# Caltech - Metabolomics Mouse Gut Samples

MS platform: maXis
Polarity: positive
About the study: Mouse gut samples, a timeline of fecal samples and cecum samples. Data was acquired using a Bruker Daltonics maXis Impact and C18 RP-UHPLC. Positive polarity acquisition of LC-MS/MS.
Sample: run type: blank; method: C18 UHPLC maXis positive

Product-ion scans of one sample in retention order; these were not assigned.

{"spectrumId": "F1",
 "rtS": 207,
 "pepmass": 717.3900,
 "mass_to_charge": [717.389,699.382,700.388],
 "relInt": [100,7,5]}

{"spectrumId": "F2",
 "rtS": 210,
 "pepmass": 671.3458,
 "mass_to_charge": [671.346,613.332],
 "relInt": [100,5]}

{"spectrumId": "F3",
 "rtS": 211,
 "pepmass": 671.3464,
 "mass_to_charge": [671.347,613.350,623.043],
 "relInt": [100,8,5]}

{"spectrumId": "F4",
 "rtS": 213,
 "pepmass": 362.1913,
 "mass_to_charge": [362.189,359.683,360.185,66.211],
 "relInt": [100,25,21,18]}

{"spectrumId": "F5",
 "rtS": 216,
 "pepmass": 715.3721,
 "mass_to_charge": [715.375,448.184],
 "relInt": [100,5]}

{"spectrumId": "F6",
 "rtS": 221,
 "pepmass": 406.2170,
 "mass_to_charge": [406.216,265.076,155.072,237.081],
 "relInt": [100,6,6,5]}

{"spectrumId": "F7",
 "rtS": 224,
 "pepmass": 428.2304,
 "mass_to_charge": [428.229,213.071],
 "relInt": [100,7]}

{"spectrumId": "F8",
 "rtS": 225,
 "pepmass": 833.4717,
 "mass_to_charge": [833.473,133.087],
 "relInt": [100,3]}

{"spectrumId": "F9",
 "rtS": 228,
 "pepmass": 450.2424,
 "mass_to_charge": [450.240,447.231,89.058,448.251],
 "relInt": [100,7,6,5]}

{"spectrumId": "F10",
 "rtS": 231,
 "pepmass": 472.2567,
 "mass_to_charge": [472.255,155.067,196.088],
 "relInt": [100,4,3]}

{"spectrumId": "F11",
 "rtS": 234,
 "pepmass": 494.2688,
 "mass_to_charge": [494.271,491.221,471.151],
 "relInt": [100,5,4]}

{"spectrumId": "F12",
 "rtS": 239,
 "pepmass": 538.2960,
 "mass_to_charge": [538.298,235.091],
 "relInt": [100,5]}

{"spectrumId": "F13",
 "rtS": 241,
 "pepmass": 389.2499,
 "mass_to_charge": [389.251,387.198,387.232,173.080],
 "relInt": [100,12,11,5]}

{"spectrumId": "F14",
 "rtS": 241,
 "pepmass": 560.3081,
 "mass_to_charge": [560.307,273.048],
 "relInt": [100,3]}

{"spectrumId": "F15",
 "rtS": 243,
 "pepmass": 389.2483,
 "mass_to_charge": [389.248,387.233,173.079,218.993,265.105],
 "relInt": [100,14,9,4,4]}

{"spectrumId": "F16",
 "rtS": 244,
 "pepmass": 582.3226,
 "mass_to_charge": [582.319,144.075],
 "relInt": [100,5]}

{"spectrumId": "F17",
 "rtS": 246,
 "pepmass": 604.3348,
 "mass_to_charge": [604.333,136.919],
 "relInt": [100,5]}

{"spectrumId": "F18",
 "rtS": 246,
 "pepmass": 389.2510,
 "mass_to_charge": [389.249,387.231,180.970],
 "relInt": [100,13,4]}

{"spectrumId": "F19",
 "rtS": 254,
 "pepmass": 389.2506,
 "mass_to_charge": [389.251,387.234,159.115],
 "relInt": [100,25,4]}

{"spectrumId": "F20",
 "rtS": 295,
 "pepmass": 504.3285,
 "mass_to_charge": [250.176,251.178,277.177,277.142,275.162,281.203,279.191,504.322,281.172],
 "relInt": [100,19,8,5,5,4,4,4,4]}

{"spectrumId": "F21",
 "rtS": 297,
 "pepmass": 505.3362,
 "mass_to_charge": [505.336,250.177,251.179,277.140,279.192,503.274,503.319,279.161],
 "relInt": [100,43,6,4,3,2,2,2]}

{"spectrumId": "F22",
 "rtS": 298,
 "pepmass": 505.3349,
 "mass_to_charge": [505.335,250.176,251.180,277.141,275.161,279.189,503.298],
 "relInt": [100,27,5,3,2,2,1]}

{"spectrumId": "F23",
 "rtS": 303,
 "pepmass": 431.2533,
 "mass_to_charge": [209.116,213.055,237.110,135.045,309.088,189.011],
 "relInt": [100,25,21,18,18,17]}

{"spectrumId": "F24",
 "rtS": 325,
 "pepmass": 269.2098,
 "mass_to_charge": [254.247,100.075,86.061],
 "relInt": [100,17,9]}

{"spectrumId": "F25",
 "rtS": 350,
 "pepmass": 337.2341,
 "mass_to_charge": [337.236,335.194,319.222,335.308],
 "relInt": [100,11,8,6]}

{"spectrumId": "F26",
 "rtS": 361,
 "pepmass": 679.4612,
 "mass_to_charge": [679.462,99.986,337.241,369.224],
 "relInt": [100,3,2,2]}

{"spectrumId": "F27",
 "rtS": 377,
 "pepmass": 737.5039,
 "mass_to_charge": [737.505,371.168],
 "relInt": [100,2]}

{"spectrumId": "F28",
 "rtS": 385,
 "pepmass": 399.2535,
 "mass_to_charge": [379.314,380.317,397.324,381.317,382.309,157.028],
 "relInt": [100,39,13,11,9,5]}

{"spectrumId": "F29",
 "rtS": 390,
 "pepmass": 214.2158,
 "mass_to_charge": [214.215,102.092,130.123],
 "relInt": [100,10,5]}

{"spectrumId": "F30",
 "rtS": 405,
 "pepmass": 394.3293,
 "mass_to_charge": [394.328,379.314,380.318,392.315,327.180,369.259],
 "relInt": [100,65,8,5,5,5]}

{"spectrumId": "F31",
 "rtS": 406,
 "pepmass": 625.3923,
 "mass_to_charge": [622.029,623.032,625.393,540.007,558.021,477.989,475.996,393.970,541.010],
 "relInt": [100,23,16,12,4,4,3,3,2]}

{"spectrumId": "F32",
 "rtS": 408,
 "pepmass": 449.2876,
 "mass_to_charge": [449.289,401.170,437.180,365.151,419.181,447.293,402.172,383.163],
 "relInt": [100,12,11,10,9,9,7,5]}

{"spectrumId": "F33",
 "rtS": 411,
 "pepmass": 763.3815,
 "mass_to_charge": [421.232,422.237,365.133,321.145,423.237,221.054],
 "relInt": [100,23,12,12,3,2]}

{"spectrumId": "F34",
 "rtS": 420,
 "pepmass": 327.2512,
 "mass_to_charge": [327.249,77.006,310.310,95.018,137.008,137.134,261.042],
 "relInt": [100,13,8,3,3,3,3]}

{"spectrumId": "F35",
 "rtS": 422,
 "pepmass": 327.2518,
 "mass_to_charge": [310.310,327.251,311.311,77.005,95.084,95.015,83.087,121.011,171.010,137.131],
 "relInt": [100,58,25,20,8,7,7,7,5,5]}

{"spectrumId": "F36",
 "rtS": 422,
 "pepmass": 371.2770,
 "mass_to_charge": [371.276,283.261,310.310,284.266,311.317,285.006,266.997,369.251,105.072],
 "relInt": [100,51,13,13,8,4,4,3,3]}

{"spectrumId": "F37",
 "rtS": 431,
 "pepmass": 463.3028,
 "mass_to_charge": [463.304,433.199,379.169,337.161,378.193,377.189,127.038,397.173],
 "relInt": [100,3,2,2,2,2,2,1]}

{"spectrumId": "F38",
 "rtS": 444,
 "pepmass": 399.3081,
 "mass_to_charge": [399.308,287.125,301.103,189.014,287.087,153.089],
 "relInt": [100,3,2,2,1,1]}

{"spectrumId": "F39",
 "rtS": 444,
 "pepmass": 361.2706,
 "mass_to_charge": [361.270,95.085,149.021,296.331,358.367,341.214,359.364],
 "relInt": [100,6,5,5,5,5,4]}

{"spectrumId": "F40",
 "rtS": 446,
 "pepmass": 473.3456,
 "mass_to_charge": [473.345,233.162],
 "relInt": [100,4]}

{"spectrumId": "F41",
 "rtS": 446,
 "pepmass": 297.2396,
 "mass_to_charge": [297.238,95.086,155.144,85.101],
 "relInt": [100,25,20,17]}

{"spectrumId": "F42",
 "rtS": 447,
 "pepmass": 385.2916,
 "mass_to_charge": [385.292,324.325,297.281,325.329,383.401],
 "relInt": [100,20,9,3,3]}

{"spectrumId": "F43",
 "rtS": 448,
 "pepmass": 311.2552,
 "mass_to_charge": [309.326,311.254,75.024,99.045],
 "relInt": [100,30,4,4]}

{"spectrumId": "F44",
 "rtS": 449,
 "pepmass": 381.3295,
 "mass_to_charge": [381.329,111.037,129.047,363.318,365.298,145.040,347.282,324.324,127.031,130.051],
 "relInt": [100,22,19,19,16,10,10,8,8,7]}

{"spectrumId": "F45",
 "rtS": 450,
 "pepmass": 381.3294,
 "mass_to_charge": [381.329,129.047,111.037,145.041,363.316,324.322,365.296,347.292,131.030,366.309],
 "relInt": [100,26,23,15,12,9,9,6,5,5]}

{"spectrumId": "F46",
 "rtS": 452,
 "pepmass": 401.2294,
 "mass_to_charge": [399.307,315.158,399.215,401.227,287.127,301.102],
 "relInt": [100,22,17,15,8,4]}

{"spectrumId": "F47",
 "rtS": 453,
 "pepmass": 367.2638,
 "mass_to_charge": [324.326,325.327,228.997,179.001,95.084],
 "relInt": [100,18,4,3,3]}

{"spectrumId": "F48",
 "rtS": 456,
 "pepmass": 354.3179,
 "mass_to_charge": [99.062,113.076,77.007,101.042,117.072,75.026,85.047,97.045,103.058,313.294],
 "relInt": [100,57,48,47,47,41,40,37,28,25]}

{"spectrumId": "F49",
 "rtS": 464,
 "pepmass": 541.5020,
 "mass_to_charge": [541.503,523.490,289.221,524.495,117.035,117.073,313.294,113.077,290.216,131.090],
 "relInt": [100,16,10,7,7,5,5,5,5,4]}

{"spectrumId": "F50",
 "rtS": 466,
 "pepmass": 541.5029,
 "mass_to_charge": [541.503,113.079,523.494,131.089,524.497,99.062,289.219,135.084,117.035,331.303],
 "relInt": [100,15,13,10,9,8,8,5,5,5]}

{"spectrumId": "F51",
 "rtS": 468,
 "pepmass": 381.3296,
 "mass_to_charge": [381.329,365.212,309.148,363.321,129.047,111.038,366.210,127.033,253.085,365.295],
 "relInt": [100,49,25,20,20,13,10,10,9,9]}

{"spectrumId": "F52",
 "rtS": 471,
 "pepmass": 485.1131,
 "mass_to_charge": [485.113,256.263],
 "relInt": [100,5]}

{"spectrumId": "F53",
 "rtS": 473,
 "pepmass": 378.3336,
 "mass_to_charge": [378.333,145.042,129.047,363.318,365.299,111.036,364.321,325.144,131.029,113.016],
 "relInt": [100,21,20,16,9,8,7,6,6,5]}

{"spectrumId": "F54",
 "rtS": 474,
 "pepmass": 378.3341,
 "mass_to_charge": [378.334,129.048,111.037,145.042,127.033,363.315,365.303],
 "relInt": [100,23,18,11,11,10,5]}

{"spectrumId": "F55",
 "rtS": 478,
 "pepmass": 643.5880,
 "mass_to_charge": [137.008,121.013,391.305,153.002,171.013,643.588,392.307,155.019,373.297,374.299],
 "relInt": [100,97,97,82,76,53,27,24,22,16]}

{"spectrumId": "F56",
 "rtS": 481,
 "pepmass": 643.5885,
 "mass_to_charge": [137.008,121.013,153.003,391.306,171.013,643.588,155.020,392.306,373.292,154.005],
 "relInt": [100,80,75,74,73,37,31,27,17,14]}

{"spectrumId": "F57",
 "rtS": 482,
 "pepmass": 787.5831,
 "mass_to_charge": [731.523,787.583,675.460,732.525,657.449,713.513,676.462,769.572,714.512,770.574],
 "relInt": [100,81,75,46,39,38,30,28,19,18]}

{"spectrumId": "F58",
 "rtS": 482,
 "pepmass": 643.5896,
 "mass_to_charge": [121.013,137.008,153.003,391.306,643.590,171.014,392.308,155.017,373.293,138.009],
 "relInt": [100,92,85,84,49,46,33,31,19,16]}

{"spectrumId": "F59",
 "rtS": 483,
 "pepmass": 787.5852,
 "mass_to_charge": [731.520,787.583,675.460,732.525,676.460,657.449,713.515,769.580,733.527,714.521],
 "relInt": [100,89,64,46,41,33,32,31,20,18]}

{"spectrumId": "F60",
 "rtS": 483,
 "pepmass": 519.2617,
 "mass_to_charge": [519.262,363.172,307.111,364.176,251.047,419.232,308.114,359.782,517.370,517.292],
 "relInt": [100,24,19,12,12,5,4,3,2,2]}
